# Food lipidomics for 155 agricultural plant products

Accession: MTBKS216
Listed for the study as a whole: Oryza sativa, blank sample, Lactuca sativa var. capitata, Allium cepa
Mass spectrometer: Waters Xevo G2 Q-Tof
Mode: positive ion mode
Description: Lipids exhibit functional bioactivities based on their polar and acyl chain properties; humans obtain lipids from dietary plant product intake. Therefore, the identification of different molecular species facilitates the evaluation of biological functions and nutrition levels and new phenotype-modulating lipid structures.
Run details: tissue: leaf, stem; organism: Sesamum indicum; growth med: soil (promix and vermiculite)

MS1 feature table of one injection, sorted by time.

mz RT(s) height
749.6018 587 5.4e2
1024.8765 587 5.2e2
429.3701 587 4.3e2
427.3818 587 4.3e2
906.8492 588 5.3e2
409.3811 588 4.3e2
114.0940 588 3.8e2
111.0948 588 8.1e2
1026.8736 588 6.9e2
768.7366 588 3.1e2
758.5451 589 4.1e2
730.4826 590 3.0e2
199.1764 590 3.0e2
906.8323 590 5.0e2
982.8783 591 1.1e3
1427.9598 591 4.5e2
945.8569 591 6.5e2
933.8882 591 5.2e2
806.7920 591 4.3e2
759.5649 591 3.0e2
784.5787 591 2.9e2
872.5748 592 1.1e3
1061.9140 592 8.7e2
944.8680 592 5.7e2
125.1081 592 5.6e2
714.4753 592 4.8e2
183.1517 592 3.8e2
870.8345 592 3.2e2
129.1015 592 3.1e2
167.0370 592 8.9e2
971.8826 592 6.7e2
973.9096 592 2.9e2
1568.4591 592 1.4e3
169.1363 592 1.1e3
1062.8995 592 6.3e2
934.8588 592 5.5e2
756.5592 592 4.2e2
167.0317 592 3.5e2
338.3387 592 3.5e2
713.4841 592 3.6e2
129.1072 592 3.6e2
391.2861 593 1.1e3
149.9360 593 8.0e2
958.8797 593 7.2e2
846.7767 593 4.9e2
409.3857 593 4.0e2
973.8803 593 4.0e2
151.1261 593 3.5e2
398.3977 593 3.3e2
944.8299 593 3.2e2
219.1713 593 3.0e2
959.8732 593 8.3e2
1003.8978 593 6.0e2
894.8540 593 3.3e2
870.7974 593 3.2e2
781.7764 593 3.0e2
188.9610 593 8.5e2
970.8738 593 7.2e2
190.9589 593 6.8e2
782.5649 593 3.4e2
279.1591 593 3.3e2
933.8660 594 1.3e3
183.1491 594 6.0e2
114.0959 594 3.0e2
1004.9145 594 6.2e2
893.5475 594 4.2e2
847.8197 594 3.5e2
169.1402 594 9.8e2
147.9337 594 9.6e2
397.3815 594 7.8e2
1022.8642 594 6.5e2
884.8491 594 4.9e2
958.8920 595 1.0e3
535.4281 595 5.0e2
894.8370 595 3.6e2
118.0889 595 3.1e2
768.7282 595 3.0e2
1567.4587 595 1.1e3
960.8904 595 4.7e2
1500.4232 595 3.4e2
886.5566 595 3.2e2
872.5667 595 9.7e2
149.0229 595 6.9e2
129.1000 595 4.6e2
427.3791 595 4.4e2
870.8129 595 3.6e2
781.5652 595 3.5e2
714.5012 596 6.5e2
1179.0032 596 4.7e2
780.7350 596 4.3e2
398.3839 596 3.5e2
934.8848 596 3.4e2
760.5880 596 3.3e2
537.4418 596 2.9e2
933.8398 596 7.6e2
860.7965 596 5.5e2
1500.3619 596 3.5e2
1570.4417 596 3.4e2
756.5707 596 6.1e2
207.1538 596 3.0e2
1568.4756 596 1.4e3
1021.8736 596 9.1e2
959.8661 597 8.9e2
1035.9117 597 4.0e2
894.5541 597 3.4e2
338.3340 597 4.6e2
147.9302 597 1.1e3
301.2194 597 4.5e2
429.3713 597 4.0e2
170.1276 598 7.9e2
899.8436 598 3.9e2
427.3917 598 3.1e2
836.7788 598 2.9e2
958.8780 598 1.5e3
149.9330 598 8.5e2
1179.0322 598 5.5e2
114.0921 598 4.0e2
932.8256 598 3.5e2
142.1221 598 2.9e2
188.9584 598 6.3e2
151.1223 598 4.2e2
782.5474 598 4.1e2
156.1405 598 2.9e2
894.8438 598 7.2e2
129.1037 598 6.2e2
128.1024 598 5.9e2
427.3661 598 3.8e2
1180.0032 598 3.6e2
409.3822 599 6.8e2
279.1570 599 4.8e2
1003.8987 599 3.4e2
780.7439 599 3.1e2
241.2003 599 3.0e2
1500.3904 599 3.1e2
756.5540 599 3.4e2
114.0949 600 5.0e2
780.5521 600 5.8e2
151.1268 600 4.5e2
822.7592 600 4.2e2
1570.4655 600 3.2e2
392.2875 600 5.6e2
690.5078 600 4.9e2
183.1514 601 5.9e2
207.1600 601 3.3e2
169.1375 601 6.9e2
782.5695 601 3.8e2
301.2133 601 3.4e2
139.1252 602 4.2e2
996.8956 602 6.3e2
158.1551 602 3.8e2
714.5097 602 3.3e2
279.1584 602 3.2e2
958.8713 602 8.4e2
147.9328 602 7.8e2
999.9083 602 2.9e2
1569.4667 602 8.3e2
893.5300 603 5.6e2
279.1543 603 3.3e2
758.5617 603 3.2e2
410.3846 603 4.4e2
884.8278 603 6.0e2
114.0918 603 3.7e2
171.1523 603 4.5e2
207.1686 603 3.4e2
155.1187 603 3.2e2
873.5767 604 4.6e2
758.5762 604 4.4e2
338.3418 604 3.9e2
190.9592 604 7.2e2
959.8679 604 5.4e2
714.5008 605 3.6e2
1569.4674 605 1.1e3
427.3800 605 5.1e2
921.8603 605 3.9e2
1034.9073 605 5.1e2
392.2823 605 5.1e2
429.3705 605 4.6e2
167.0412 605 3.6e2
279.1631 605 3.2e2
1034.9342 606 5.1e2
984.8898 606 4.5e2
139.1221 606 3.2e2
391.2770 606 7.5e2
183.1567 606 6.6e2
959.8925 606 6.0e2
1568.4540 607 1.4e3
1429.9643 607 3.2e2
760.5941 607 4.5e2
139.1251 607 3.6e2
535.4278 607 3.2e2
780.5440 607 3.0e2
147.9333 607 1.0e3
188.9605 607 6.3e2
884.8435 607 1.4e3
984.9013 607 8.6e2
985.8876 607 7.0e2
114.0944 607 3.8e2
926.8631 608 1.1e3
248.1698 608 4.8e2
427.3728 608 6.4e2
